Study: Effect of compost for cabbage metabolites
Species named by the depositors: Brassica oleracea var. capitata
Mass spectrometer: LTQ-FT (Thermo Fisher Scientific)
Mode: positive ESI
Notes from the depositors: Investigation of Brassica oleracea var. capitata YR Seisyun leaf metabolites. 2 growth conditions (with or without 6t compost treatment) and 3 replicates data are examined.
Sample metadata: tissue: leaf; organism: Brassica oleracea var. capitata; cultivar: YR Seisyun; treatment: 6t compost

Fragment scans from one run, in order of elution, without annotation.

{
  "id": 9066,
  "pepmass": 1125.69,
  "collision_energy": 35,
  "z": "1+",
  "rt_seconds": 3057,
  "mass": [1107.65, 1106.58, 1097.63, 1067.63, 1066.66, 1065.94, 1039.60, 996.63, 995.58],
  "rel_int": [27, 19, 5, 100, 75, 12, 4, 7, 7]
}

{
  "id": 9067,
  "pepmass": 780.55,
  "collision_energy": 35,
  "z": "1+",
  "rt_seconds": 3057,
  "mass": [762.46, 721.47, 697.13, 668.63, 667.76, 654.63, 541.55, 527.35, 521.72, 520.45, 506.80, 502.48, 500.05, 407.03],
  "rel_int": [47, 40, 49, 74, 71, 51, 100, 52, 41, 56, 42, 90, 59, 49]
}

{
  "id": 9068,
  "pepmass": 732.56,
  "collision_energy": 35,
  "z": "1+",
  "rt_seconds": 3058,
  "mass": [714.46, 620.49, 611.12, 598.28, 570.48, 569.85, 552.48, 521.36, 520.39, 519.31, 455.49, 454.29, 453.22, 269.61],
  "rel_int": [17, 89, 7, 11, 100, 21, 20, 11, 91, 35, 8, 41, 43, 4]
}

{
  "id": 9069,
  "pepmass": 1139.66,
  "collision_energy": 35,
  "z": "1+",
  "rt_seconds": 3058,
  "mass": [1121.59, 1081.59],
  "rel_int": [39, 100]
}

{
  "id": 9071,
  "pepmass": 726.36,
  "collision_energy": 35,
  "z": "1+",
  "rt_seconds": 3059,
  "mass": [708.68, 707.45, 698.47, 676.50, 636.89, 627.57, 614.73, 613.53, 612.60, 609.38, 596.35, 416.52, 319.67, 265.19],
  "rel_int": [37, 56, 21, 18, 19, 35, 24, 100, 23, 34, 33, 36, 22, 37]
}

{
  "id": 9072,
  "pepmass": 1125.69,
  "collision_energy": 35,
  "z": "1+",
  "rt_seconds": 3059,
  "mass": [1107.71, 1106.78, 1067.59, 1066.55, 996.63, 995.71],
  "rel_int": [23, 13, 100, 50, 7, 4]
}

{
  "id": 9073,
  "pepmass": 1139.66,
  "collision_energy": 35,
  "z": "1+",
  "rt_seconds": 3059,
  "mass": [1121.59, 1081.60, 1010.49],
  "rel_int": [39, 100, 5]
}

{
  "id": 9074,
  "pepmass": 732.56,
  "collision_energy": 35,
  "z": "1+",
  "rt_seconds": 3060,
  "mass": [715.22, 714.31, 634.30, 620.44, 610.83, 598.54, 593.43, 570.38, 552.49, 520.36, 519.30, 455.41, 454.28, 453.24],
  "rel_int": [7, 13, 4, 85, 6, 6, 4, 100, 7, 42, 17, 7, 60, 38]
}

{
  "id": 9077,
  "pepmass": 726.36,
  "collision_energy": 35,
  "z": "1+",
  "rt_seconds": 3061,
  "mass": [708.44, 707.48, 681.59, 655.35, 614.65, 613.54, 612.33, 609.24, 597.70, 582.54, 479.52, 469.28, 400.25, 371.02],
  "rel_int": [18, 100, 11, 24, 18, 96, 26, 23, 13, 11, 11, 28, 15, 12]
}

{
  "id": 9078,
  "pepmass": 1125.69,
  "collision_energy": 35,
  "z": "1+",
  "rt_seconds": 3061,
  "mass": [1107.70, 1106.63, 1096.58, 1067.62, 1066.63, 1065.85, 996.67, 995.67],
  "rel_int": [28, 26, 4, 98, 100, 12, 6, 8]
}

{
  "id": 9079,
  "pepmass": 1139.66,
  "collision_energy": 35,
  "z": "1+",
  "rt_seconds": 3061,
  "mass": [1121.62, 1081.56],
  "rel_int": [40, 100]
}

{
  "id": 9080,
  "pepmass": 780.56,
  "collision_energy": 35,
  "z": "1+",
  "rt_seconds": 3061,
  "mass": [762.41, 743.73, 722.36, 721.28, 699.43, 697.55, 685.68, 668.49, 667.48, 552.26, 520.47, 518.55, 500.49, 282.61],
  "rel_int": [64, 30, 29, 40, 35, 40, 44, 100, 79, 50, 67, 32, 74, 36]
}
